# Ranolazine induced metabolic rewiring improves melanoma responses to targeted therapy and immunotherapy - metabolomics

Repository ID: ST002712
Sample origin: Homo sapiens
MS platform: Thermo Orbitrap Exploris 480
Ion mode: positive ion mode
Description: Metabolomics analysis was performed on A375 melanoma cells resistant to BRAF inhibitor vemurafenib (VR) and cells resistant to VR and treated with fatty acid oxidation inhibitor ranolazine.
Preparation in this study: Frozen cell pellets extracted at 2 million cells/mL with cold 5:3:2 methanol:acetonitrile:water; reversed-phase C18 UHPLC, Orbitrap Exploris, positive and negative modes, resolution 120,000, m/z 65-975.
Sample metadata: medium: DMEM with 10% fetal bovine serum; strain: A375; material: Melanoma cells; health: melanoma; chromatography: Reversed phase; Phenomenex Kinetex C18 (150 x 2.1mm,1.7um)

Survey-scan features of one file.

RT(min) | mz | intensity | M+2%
2.25 | 167.129 | 2.8e5 | -
2.25 | 151.098 | 2.7e5 | -
2.25 | 98.071 | 2.6e5 | -
2.25 | 101.035 | 2.6e5 | -
2.25 | 155.129 | 2.5e5 | -
2.25 | 70.065 | 2.4e5 | -
2.25 | 140.118 | 2.3e5 | -
2.25 | 96.068 | 1.8e5 | -
2.25 | 131.082 | 1.6e5 | -
2.25 | 149.082 | 1.5e5 | -
2.25 | 100.063 | 1.4e5 | -
2.25 | 109.076 | 1.4e5 | -
2.25 | 125.107 | 1.4e5 | -
2.25 | 127.087 | 1.2e5 | -
2.25 | 142.098 | 7.6e4 | -
2.25 | 166.134 | 7.3e4 | -
2.25 | 71.060 | 7.3e4 | -
2.25 | 193.145 | 7.0e4 | -
2.25 | 263.222 | 6.7e4 | -
2.25 | 130.134 | 6.1e4 | -
2.25 | 139.098 | 5.9e4 | -
2.25 | 141.066 | 5.8e4 | -
2.25 | 171.160 | 5.3e4 | -
2.25 | 84.056 | 5.0e4 | -
2.25 | 183.160 | 4.9e4 | -
2.25 | 88.076 | 2.8e5 | -
2.25 | 299.258 | 1.8e5 | -
2.25 | 72.081 | 1.6e5 | -
2.25 | 281.248 | 1.5e5 | -
2.25 | 100.039 | 1.3e5 | -
2.25 | 72.044 | 1.0e5 | -
2.25 | 117.066 | 9.1e4 | -
2.25 | 142.134 | 8.7e4 | -
2.25 | 68.049 | 7.0e4 | -
2.25 | 199.169 | 6.8e4 | -
2.25 | 227.124 | 6.5e4 | -
2.25 | 193.122 | 6.0e4 | -
2.25 | 401.250 | 5.4e4 | -
2.25 | 86.097 | 5.2e4 | -
2.26 | 230.211 | 7.7e4 | -
2.26 | 174.090 | 5.8e4 | -
2.26 | 195.102 | 8.4e5 | 8
2.26 | 167.070 | 1.8e5 | -
2.27 | 182.009 | 2.3e5 | -
2.27 | 279.159 | 8.3e4 | -
2.27 | 149.023 | 7.6e4 | -
2.27 | 403.743 | 6.2e4 | -
2.28 | 468.390 | 6.3e4 | -
2.28 | 759.514 | 6.1e4 | -
2.28 | 105.520 | 5.9e4 | -
2.28 | 111.968 | 5.4e4 | -
2.28 | 119.029 | 4.9e4 | -
2.28 | 305.232 | 4.9e4 | -
2.29 | 502.293 | 3.5e5 | -
2.29 | 163.991 | 2.7e5 | -
2.29 | 207.018 | 1.4e5 | -
2.29 | 155.994 | 9.2e4 | -
2.29 | 692.559 | 5.6e4 | -
2.29 | 278.610 | 5.5e4 | -
2.29 | 778.537 | 5.1e4 | -
2.29 | 805.556 | 5.0e4 | -
2.29 | 186.185 | 4.8e4 | -
2.29 | 205.017 | 3.5e5 | -
2.29 | 399.740 | 1.3e5 | -
2.29 | 327.214 | 8.1e4 | -
2.29 | 773.023 | 7.2e4 | -
2.29 | 424.363 | 5.7e4 | -
2.29 | 196.017 | 5.3e4 | -
2.29 | 670.206 | 5.0e4 | -
2.29 | 251.128 | 4.9e4 | -
2.29 | 726.561 | 4.9e4 | -
2.29 | 109.524 | 6.1e4 | -
2.30 | 354.285 | 6.4e4 | -
2.30 | 433.265 | 4.9e4 | -
2.30 | 90.008 | 2.9e5 | -
2.31 | 447.180 | 8.4e5 | -
2.31 | 526.223 | 7.9e5 | -
2.31 | 112.018 | 7.7e5 | -
2.31 | 490.223 | 3.4e5 | -
2.31 | 90.507 | 2.7e5 | -
2.31 | 469.162 | 2.1e5 | -
2.31 | 111.522 | 2.1e5 | -
2.31 | 180.990 | 1.3e5 | -
2.31 | 341.138 | 1.0e5 | -
2.31 | 113.017 | 1.4e5 | -
2.31 | 183.988 | 1.0e5 | -
2.31 | 485.136 | 9.6e4 | -
2.31 | 141.983 | 9.0e4 | -
2.31 | 566.111 | 8.4e4 | -
2.31 | 514.395 | 7.3e4 | -
2.31 | 112.520 | 6.8e4 | -
2.31 | 117.028 | 6.2e4 | -
2.31 | 100.059 | 6.1e4 | -
2.31 | 181.108 | 6.0e4 | -
2.31 | 558.421 | 5.9e4 | -
2.32 | 72.081 | 1.6e5 | -
2.32 | 280.263 | 1.4e5 | -
2.32 | 554.288 | 1.4e5 | -
2.32 | 470.369 | 1.2e5 | -
2.32 | 174.090 | 5.9e4 | -
2.33 | 209.154 | 2.9e5 | -
2.33 | 166.134 | 9.3e4 | -
2.33 | 426.343 | 9.3e4 | -
2.34 | 126.103 | 9.5e5 | -
2.34 | 111.092 | 8.8e5 | -
2.34 | 153.113 | 6.3e5 | -
2.34 | 112.087 | 5.8e5 | -
2.34 | 401.341 | 3.5e5 | -
2.34 | 155.129 | 3.5e5 | -
2.34 | 165.113 | 3.5e5 | -
2.34 | 167.129 | 2.8e5 | -
2.34 | 277.237 | 2.3e5 | -
2.34 | 338.290 | 2.3e5 | -
2.34 | 140.118 | 2.2e5 | -
2.34 | 169.145 | 2.1e5 | -
2.34 | 152.118 | 2.1e5 | -
2.34 | 114.103 | 1.9e5 | -
2.34 | 129.066 | 1.8e5 | -
2.34 | 382.316 | 1.7e5 | -
2.34 | 101.108 | 1.6e5 | -
2.34 | 177.113 | 1.6e5 | -
2.34 | 181.145 | 1.6e5 | -
2.34 | 175.098 | 1.5e5 | -
2.34 | 154.134 | 1.5e5 | -
2.34 | 150.103 | 1.5e5 | -
2.34 | 103.087 | 1.4e5 | -
2.34 | 194.140 | 1.4e5 | -
2.34 | 192.124 | 1.4e5 | -
2.34 | 345.185 | 1.3e5 | -
2.34 | 178.109 | 1.2e5 | -
2.34 | 321.264 | 1.2e5 | -
2.34 | 243.135 | 1.2e5 | -
2.34 | 180.124 | 1.1e5 | -
2.34 | 343.246 | 9.5e4 | -
2.34 | 204.124 | 9.5e4 | -
2.34 | 208.156 | 8.4e4 | -
2.34 | 484.384 | 7.9e4 | -
2.34 | 130.134 | 7.8e4 | -
2.34 | 195.160 | 6.4e4 | -
2.34 | 86.097 | 6.4e4 | -
2.34 | 139.098 | 6.3e4 | -
2.34 | 387.272 | 6.2e4 | -
2.34 | 289.674 | 6.1e4 | -
2.34 | 127.123 | 5.9e4 | -
2.34 | 785.528 | 5.9e4 | -
2.34 | 156.150 | 5.9e4 | -
2.34 | 165.991 | 5.0e4 | -
2.34 | 139.963 | 4.8e4 | -
2.34 | 267.172 | 3.4e5 | -
2.34 | 70.065 | 3.1e5 | -
2.34 | 131.534 | 3.0e5 | -
2.34 | 294.264 | 2.0e5 | -
2.34 | 299.219 | 1.3e5 | -
2.34 | 119.082 | 6.6e4 | -
2.34 | 155.993 | 6.4e4 | -
2.34 | 156.991 | 4.9e4 | -
2.34 | 219.195 | 9.4e4 | -
2.34 | 81.046 | 7.3e4 | -
2.35 | 417.345 | 3.1e5 | -
2.35 | 198.185 | 2.2e5 | -
2.35 | 235.169 | 1.5e5 | -
2.35 | 449.327 | 8.0e4 | -
2.35 | 179.093 | 4.5e5 | -
2.35 | 165.077 | 6.0e4 | -
2.35 | 273.097 | 5.6e4 | -
2.35 | 427.314 | 5.5e4 | -
2.36 | 528.309 | 1.1e5 | -
2.36 | 204.138 | 9.5e4 | -
2.36 | 226.614 | 6.8e4 | -
2.36 | 614.405 | 3.6e5 | 9
2.36 | 206.101 | 2.6e5 | -
2.36 | 188.000 | 2.4e5 | -
2.36 | 357.300 | 2.3e5 | -
2.36 | 397.292 | 1.5e5 | -
2.36 | 330.264 | 1.4e5 | -
2.36 | 132.531 | 1.3e5 | -
2.36 | 619.361 | 1.2e5 | -
2.36 | 676.421 | 8.1e4 | -
2.36 | 375.311 | 7.9e4 | -
2.36 | 568.327 | 7.8e4 | -
2.36 | 413.266 | 6.8e4 | -
2.36 | 298.347 | 6.5e4 | -
2.37 | 365.136 | 1.9e5 | -
2.37 | 335.219 | 1.2e5 | -
2.37 | 343.154 | 8.2e4 | -
2.37 | 748.543 | 1.1e5 | -
2.37 | 163.075 | 9.0e4 | -
2.38 | 100.063 | 2.0e5 | -
2.38 | 640.421 | 5.5e4 | -
2.38 | 97.076 | 8.7e5 | -
2.38 | 355.284 | 7.6e5 | -
2.38 | 163.098 | 5.8e5 | -
2.38 | 122.071 | 5.2e5 | -
2.38 | 136.087 | 4.4e5 | -
2.38 | 161.082 | 3.4e5 | -
2.38 | 95.061 | 3.3e5 | -
2.38 | 151.098 | 3.1e5 | -
2.38 | 149.082 | 2.7e5 | -
2.38 | 175.098 | 1.9e5 | -
2.38 | 150.103 | 1.8e5 | -
